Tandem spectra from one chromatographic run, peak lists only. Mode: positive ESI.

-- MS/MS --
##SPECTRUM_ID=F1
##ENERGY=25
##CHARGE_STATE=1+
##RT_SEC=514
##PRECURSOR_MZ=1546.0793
# mass/charge | RA
86.0969 | 3
124.9997 | 2
184.0730 | 100
185.0763 | 6
782.5685 | 11
783.5719 | 11

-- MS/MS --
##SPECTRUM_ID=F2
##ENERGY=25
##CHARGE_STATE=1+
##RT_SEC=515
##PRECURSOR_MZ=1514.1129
# mass/charge | RA
86.0969 | 4
104.1072 | 1
124.9997 | 1
184.0730 | 100
198.0887 | 2
627.5344 | 2
732.5532 | 12
782.5685 | 12
1514.1155 | 5

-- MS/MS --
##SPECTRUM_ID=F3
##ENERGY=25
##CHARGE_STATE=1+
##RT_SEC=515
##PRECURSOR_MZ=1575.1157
# mass/charge | RA
86.0969 | 3
124.9998 | 2
184.0730 | 100
185.0764 | 6
782.5686 | 13
783.5721 | 13

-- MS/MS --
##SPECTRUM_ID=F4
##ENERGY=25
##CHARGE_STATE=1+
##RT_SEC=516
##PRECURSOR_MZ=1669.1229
# mass/charge | RA
86.0969 | 3
124.9998 | 2
184.0729 | 100
782.5680 | 21

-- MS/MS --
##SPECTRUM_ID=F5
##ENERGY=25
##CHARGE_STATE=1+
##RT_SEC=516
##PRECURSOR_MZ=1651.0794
# mass/charge | RA
79.0547 | 2
81.0704 | 4
83.0860 | 2
85.1016 | 2
91.0546 | 3
93.0703 | 3
95.0859 | 4
97.1015 | 1
105.0701 | 2
107.0859 | 1
109.1013 | 3
117.0699 | 2
119.0856 | 2
121.1013 | 1
123.1168 | 1
131.0855 | 3
133.1010 | 2
145.1010 | 2
155.8682 | 1
159.1166 | 1
161.1321 | 1
201.1638 | 1
239.2366 | 3
313.2730 | 4
314.2770 | 1
354.2783 | 2
385.2722 | 2
623.5025 | 100
624.5056 | 83
764.5233 | 1
765.5264 | 1

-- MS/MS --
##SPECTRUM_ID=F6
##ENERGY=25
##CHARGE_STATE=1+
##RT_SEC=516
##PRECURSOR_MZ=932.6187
# mass/charge | RA
79.0547 | 2
81.0703 | 4
83.0860 | 2
85.1016 | 2
91.0546 | 3
93.0702 | 2
95.0859 | 4
97.1015 | 2
105.0700 | 2
107.0856 | 1
109.1013 | 3
111.1170 | 1
117.0700 | 1
119.0856 | 3
121.1012 | 2
123.1168 | 2
131.0854 | 1
133.1009 | 3
147.1167 | 1
156.8756 | 1
161.1319 | 1
203.1791 | 6
267.2682 | 2
269.2259 | 3
341.3043 | 44
361.2727 | 2
395.3159 | 2
627.5339 | 100
629.5405 | 1

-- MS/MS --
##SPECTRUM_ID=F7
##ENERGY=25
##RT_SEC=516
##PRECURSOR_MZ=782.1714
# mass/charge | RA
86.0969 | 4
124.9998 | 2
184.0731 | 100

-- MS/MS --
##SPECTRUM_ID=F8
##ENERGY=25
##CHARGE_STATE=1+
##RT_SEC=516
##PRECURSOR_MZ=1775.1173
# mass/charge | RA
79.0547 | 3
81.0703 | 6
83.0860 | 3
85.1016 | 4
91.0546 | 5
93.0702 | 3
95.0859 | 8
97.1015 | 3
105.0701 | 4
107.0857 | 2
109.1014 | 4
111.1170 | 2
117.0700 | 2
119.0856 | 5
121.1012 | 3
123.1168 | 3
131.0854 | 3
133.1011 | 4
135.1166 | 1
137.1324 | 1
145.1009 | 1
147.1166 | 2
157.1005 | 2
161.1322 | 1
171.1166 | 2
175.1479 | 1
203.1791 | 8
204.1825 | 2
267.2679 | 3
269.2257 | 4
270.2289 | 1
341.3042 | 62
342.3076 | 18
395.3152 | 3
627.5339 | 100
628.5368 | 77

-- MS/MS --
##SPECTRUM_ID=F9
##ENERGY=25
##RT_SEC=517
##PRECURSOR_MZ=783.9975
# mass/charge | RA
86.0968 | 4
124.9999 | 2
184.0731 | 100
185.0765 | 13

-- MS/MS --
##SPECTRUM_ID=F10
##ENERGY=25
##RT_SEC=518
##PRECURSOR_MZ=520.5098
# mass/charge | RA
79.0548 | 2
81.0702 | 6
83.0861 | 5
85.1015 | 2
93.0702 | 3
95.0859 | 6
96.9354 | 1
97.1017 | 6
107.0857 | 2
109.1012 | 4
111.1168 | 2
121.1013 | 6
123.1170 | 2
130.1314 | 1
135.1165 | 4
149.1315 | 1
169.0247 | 1
184.0734 | 8
247.2417 | 1
252.2686 | 2
256.2634 | 4
264.2680 | 36
280.2629 | 34
282.2796 | 4
299.0619 | 2
300.0625 | 3
502.4975 | 100
520.5084 | 73

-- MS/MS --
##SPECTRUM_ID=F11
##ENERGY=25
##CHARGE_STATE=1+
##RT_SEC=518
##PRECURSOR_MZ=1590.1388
# mass/charge | RA
86.0968 | 4
124.9997 | 2
184.0729 | 100
185.0761 | 2
198.0887 | 2
782.5683 | 9
807.5728 | 1
808.5830 | 9
1590.1450 | 3

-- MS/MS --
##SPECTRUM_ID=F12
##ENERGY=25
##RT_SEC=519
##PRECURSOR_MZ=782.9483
# mass/charge | RA
86.0968 | 5
124.9997 | 2
184.0730 | 100

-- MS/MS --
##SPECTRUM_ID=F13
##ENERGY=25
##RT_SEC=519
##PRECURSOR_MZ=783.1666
# mass/charge | RA
86.0968 | 6
124.9998 | 3
184.0730 | 100
185.0765 | 6

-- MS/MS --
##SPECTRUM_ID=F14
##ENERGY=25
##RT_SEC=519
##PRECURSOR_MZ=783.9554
# mass/charge | RA
86.0968 | 5
124.9997 | 3
184.0730 | 100
185.0764 | 13

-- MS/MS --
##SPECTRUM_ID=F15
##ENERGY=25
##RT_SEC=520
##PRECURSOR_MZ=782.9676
# mass/charge | RA
86.0968 | 4
124.9997 | 3
184.0730 | 100

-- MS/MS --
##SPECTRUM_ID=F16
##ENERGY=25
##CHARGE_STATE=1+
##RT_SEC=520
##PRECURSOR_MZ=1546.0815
# mass/charge | RA
86.0968 | 3
124.9997 | 2
184.0728 | 100
782.5674 | 24

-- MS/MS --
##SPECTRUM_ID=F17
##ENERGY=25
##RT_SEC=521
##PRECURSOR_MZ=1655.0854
# mass/charge | RA
79.0547 | 2
81.0702 | 4
83.0859 | 2
85.1017 | 2
86.0969 | 3
91.0546 | 4
93.0702 | 3
95.0858 | 7
97.1014 | 1
105.0700 | 2
109.1017 | 3
117.0700 | 2
119.0856 | 2
121.1015 | 2
123.1166 | 1
125.0000 | 2
129.0696 | 2
131.0855 | 4
133.1015 | 2
145.1011 | 2
156.1210 | 2
184.0730 | 78
185.0769 | 5
239.2366 | 2
240.2408 | 2
313.2733 | 3
314.2762 | 3
354.2759 | 1
386.2760 | 2
623.5024 | 44
624.5060 | 100
625.5093 | 95
626.5131 | 49
627.5122 | 9
782.5643 | 12
783.5714 | 12

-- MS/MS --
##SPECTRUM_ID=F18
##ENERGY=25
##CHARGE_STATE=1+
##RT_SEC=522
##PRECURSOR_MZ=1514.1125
# mass/charge | RA
86.0968 | 3
124.9996 | 2
184.0729 | 100
198.0884 | 2
623.5027 | 7
624.5059 | 8
625.5092 | 1
732.5529 | 11
782.5677 | 12
1514.1141 | 5

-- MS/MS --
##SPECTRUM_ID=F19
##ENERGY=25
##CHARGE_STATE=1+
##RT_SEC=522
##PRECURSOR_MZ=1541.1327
# mass/charge | RA
86.0968 | 4
124.9998 | 2
184.0730 | 100
185.0763 | 6
198.0889 | 2
732.5526 | 2
733.5555 | 1
758.5690 | 5
759.5717 | 4
782.5686 | 5
783.5722 | 5
808.5835 | 2
809.5884 | 2
1541.1327 | 5

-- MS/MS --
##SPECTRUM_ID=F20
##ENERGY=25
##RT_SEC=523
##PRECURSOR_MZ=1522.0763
# mass/charge | RA
86.0968 | 3
124.9995 | 2
184.0729 | 100
732.5518 | 3
758.5679 | 20
782.5662 | 2

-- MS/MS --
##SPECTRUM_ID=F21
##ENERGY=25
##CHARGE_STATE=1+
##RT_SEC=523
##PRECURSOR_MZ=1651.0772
# mass/charge | RA
79.0547 | 1
81.0703 | 2
83.0859 | 1
91.0546 | 2
93.0702 | 1
95.0859 | 2
105.0700 | 1
109.1013 | 2
117.0699 | 1
119.0856 | 1
131.0854 | 1
145.1009 | 1
155.8682 | 1
239.2365 | 2
313.2728 | 3
354.2778 | 2
385.2726 | 1
623.5020 | 100
764.5242 | 2

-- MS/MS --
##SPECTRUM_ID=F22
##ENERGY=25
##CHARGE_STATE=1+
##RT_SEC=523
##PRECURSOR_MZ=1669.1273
# mass/charge | RA
86.0968 | 3
124.9997 | 2
184.0730 | 100
184.1116 | 1
782.5681 | 22

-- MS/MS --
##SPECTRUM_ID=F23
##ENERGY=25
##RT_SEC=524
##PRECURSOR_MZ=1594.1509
# mass/charge | RA
86.0968 | 5
104.1072 | 1
124.9998 | 2
184.0730 | 100
185.0763 | 20
186.0773 | 10
187.0806 | 1
198.0888 | 2
621.4843 | 1
647.5006 | 1
649.5186 | 1
782.5688 | 1
783.5715 | 4
784.5743 | 5
785.5775 | 4
786.5812 | 1
804.5491 | 1
808.5852 | 1
809.5876 | 4
810.5897 | 5
811.5939 | 4
812.5952 | 1
830.5655 | 1
1594.1589 | 5

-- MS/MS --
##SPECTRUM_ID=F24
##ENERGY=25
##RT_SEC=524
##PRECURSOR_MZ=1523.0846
# mass/charge | RA
86.0968 | 3
124.9996 | 2
184.0730 | 100
185.0764 | 6
732.5535 | 5
733.5567 | 5
758.5678 | 9
759.5709 | 9

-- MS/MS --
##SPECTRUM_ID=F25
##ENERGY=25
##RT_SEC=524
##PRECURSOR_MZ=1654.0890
# mass/charge | RA
79.0547 | 4
81.0704 | 6
83.0858 | 4
86.0970 | 3
91.0545 | 7
93.0702 | 5
95.0859 | 8
97.1013 | 2
105.0701 | 4
107.0855 | 3
109.1014 | 5
117.0702 | 3
119.0855 | 5
121.1008 | 4
131.0852 | 6
133.1013 | 3
135.1169 | 3
143.0853 | 2
145.1009 | 3
159.1164 | 2
184.0730 | 100
239.2362 | 3
265.2523 | 4
301.2308 | 4
313.2737 | 2
339.2899 | 3
354.2792 | 3
355.2813 | 2
385.2740 | 3
623.5029 | 52
624.5060 | 94
625.5093 | 63
626.5136 | 18
649.5184 | 84
650.5220 | 75
782.5684 | 25

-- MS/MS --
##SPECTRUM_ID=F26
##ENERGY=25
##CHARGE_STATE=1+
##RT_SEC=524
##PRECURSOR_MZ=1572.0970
# mass/charge | RA
86.0968 | 3
124.9997 | 2
184.0728 | 100
782.5677 | 15
808.5832 | 10

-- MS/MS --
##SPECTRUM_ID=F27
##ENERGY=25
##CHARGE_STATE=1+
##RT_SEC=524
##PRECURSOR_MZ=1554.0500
# mass/charge | RA
79.0547 | 2
81.0703 | 4
83.0860 | 2
91.0546 | 3
93.0701 | 3
95.0858 | 4
97.1014 | 1
105.0701 | 2
107.0856 | 2
109.1013 | 2
117.0699 | 2
119.0855 | 2
121.1012 | 2
123.1169 | 1
129.0698 | 1
131.0854 | 3
133.1009 | 2
135.1166 | 2
143.0853 | 1
145.1008 | 2
155.8683 | 1
159.1166 | 1
161.1321 | 1
162.3719 | 1
201.1636 | 1
239.2363 | 2
265.2519 | 2
313.2727 | 2
339.2885 | 3
354.2781 | 3
385.2726 | 2
623.5020 | 91
624.5048 | 1
649.5175 | 100
764.5217 | 2
790.5383 | 2

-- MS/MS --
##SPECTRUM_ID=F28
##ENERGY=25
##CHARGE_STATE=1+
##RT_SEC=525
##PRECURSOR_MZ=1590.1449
# mass/charge | RA
86.0968 | 4
104.1071 | 1
124.9997 | 2
184.0728 | 100
185.0758 | 6
198.0886 | 2
782.5681 | 5
783.5715 | 5
808.5834 | 5
809.5867 | 5

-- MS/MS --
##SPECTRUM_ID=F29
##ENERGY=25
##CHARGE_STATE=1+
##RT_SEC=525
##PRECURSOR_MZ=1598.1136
# mass/charge | RA
86.0968 | 3
124.9997 | 2
184.0729 | 100
185.0762 | 6
808.5834 | 14
809.5869 | 14

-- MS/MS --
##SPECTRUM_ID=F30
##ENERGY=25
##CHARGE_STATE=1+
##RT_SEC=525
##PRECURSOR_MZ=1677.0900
# mass/charge | RA
79.0547 | 1
81.0703 | 2
83.0859 | 1
91.0545 | 2
93.0701 | 2
95.0858 | 2
105.0700 | 1
107.0857 | 1
109.1013 | 1
117.0699 | 1
119.0855 | 1
121.1012 | 2
131.0853 | 2
135.1166 | 1
145.1009 | 1
162.3717 | 1
265.2518 | 2
339.2882 | 3
354.2784 | 2
385.2729 | 1
649.5175 | 100
790.5372 | 2

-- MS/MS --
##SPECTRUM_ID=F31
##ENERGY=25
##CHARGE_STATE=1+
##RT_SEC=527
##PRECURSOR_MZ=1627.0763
# mass/charge | RA
79.0547 | 2
81.0703 | 2
83.0857 | 1
91.0546 | 2
93.0702 | 2
95.0859 | 3
97.1015 | 1
105.0702 | 2
109.1014 | 2
117.0700 | 1
119.0855 | 2
121.1012 | 1
131.0856 | 2
133.1009 | 1
145.1008 | 1
155.8679 | 1
184.0728 | 8
239.2367 | 2
313.2728 | 2
354.2773 | 2
385.2748 | 2
623.5023 | 100
649.5182 | 21
650.5214 | 19
651.5323 | 1
764.5173 | 2

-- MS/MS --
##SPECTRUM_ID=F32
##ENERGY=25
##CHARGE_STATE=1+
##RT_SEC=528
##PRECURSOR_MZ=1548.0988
# mass/charge | RA
86.0968 | 3
124.9995 | 2
184.0729 | 100
185.0763 | 6
758.5679 | 14
759.5712 | 13

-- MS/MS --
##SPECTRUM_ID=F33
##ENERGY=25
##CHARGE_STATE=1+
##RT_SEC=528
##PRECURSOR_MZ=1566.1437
# mass/charge | RA
86.0968 | 4
124.9997 | 2
184.0728 | 100
198.0887 | 2
758.5682 | 10
808.5834 | 10
1566.1460 | 4

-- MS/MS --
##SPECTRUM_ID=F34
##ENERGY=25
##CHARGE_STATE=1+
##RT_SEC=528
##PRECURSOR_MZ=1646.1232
# mass/charge | RA
86.0968 | 3
124.9996 | 2
184.0730 | 100
185.0764 | 6
758.5682 | 13
759.5714 | 11

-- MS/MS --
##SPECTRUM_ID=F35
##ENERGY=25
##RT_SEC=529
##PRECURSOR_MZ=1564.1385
# mass/charge | RA
86.0969 | 4
104.1073 | 1
124.9997 | 1
184.0730 | 100
198.0888 | 2
758.5681 | 9
782.5685 | 4
806.5681 | 10
1564.1284 | 5

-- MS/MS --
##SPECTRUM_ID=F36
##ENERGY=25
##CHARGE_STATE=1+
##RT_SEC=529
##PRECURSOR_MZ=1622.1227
# mass/charge | RA
86.0968 | 3
124.9999 | 2
184.0731 | 100
185.0766 | 6
758.5682 | 12
759.5718 | 11

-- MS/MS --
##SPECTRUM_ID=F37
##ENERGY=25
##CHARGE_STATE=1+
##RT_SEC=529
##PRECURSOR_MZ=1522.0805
# mass/charge | RA
86.0968 | 3
124.9998 | 2
184.0730 | 100
758.5680 | 24

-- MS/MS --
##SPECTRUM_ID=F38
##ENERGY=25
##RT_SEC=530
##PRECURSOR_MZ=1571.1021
# mass/charge | RA
86.0968 | 3
124.9997 | 2
146.9811 | 1
184.0730 | 100
185.0764 | 8
186.0772 | 1
597.4856 | 1
758.5682 | 12
759.5717 | 12
780.5505 | 2
781.5530 | 1

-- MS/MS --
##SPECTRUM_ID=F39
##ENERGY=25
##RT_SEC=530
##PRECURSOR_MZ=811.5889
# mass/charge | RA
86.0969 | 5
124.9998 | 3
184.0731 | 100
185.0765 | 31
186.0775 | 23
187.0808 | 3
811.5944 | 7

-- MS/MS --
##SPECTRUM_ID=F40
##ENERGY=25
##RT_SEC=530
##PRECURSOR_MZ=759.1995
# mass/charge | RA
86.0968 | 5
124.9997 | 3
184.0730 | 100
185.0764 | 4

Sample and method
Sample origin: Mus musculus
Acquired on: Thermo Q Exactive Plus Orbitrap
Time: 3 h NAC
Genotype: wild type
Material: liver
Treatment: 24 h fasting then N-acetylcysteine
Method: positive mode, reversed phase C18
Run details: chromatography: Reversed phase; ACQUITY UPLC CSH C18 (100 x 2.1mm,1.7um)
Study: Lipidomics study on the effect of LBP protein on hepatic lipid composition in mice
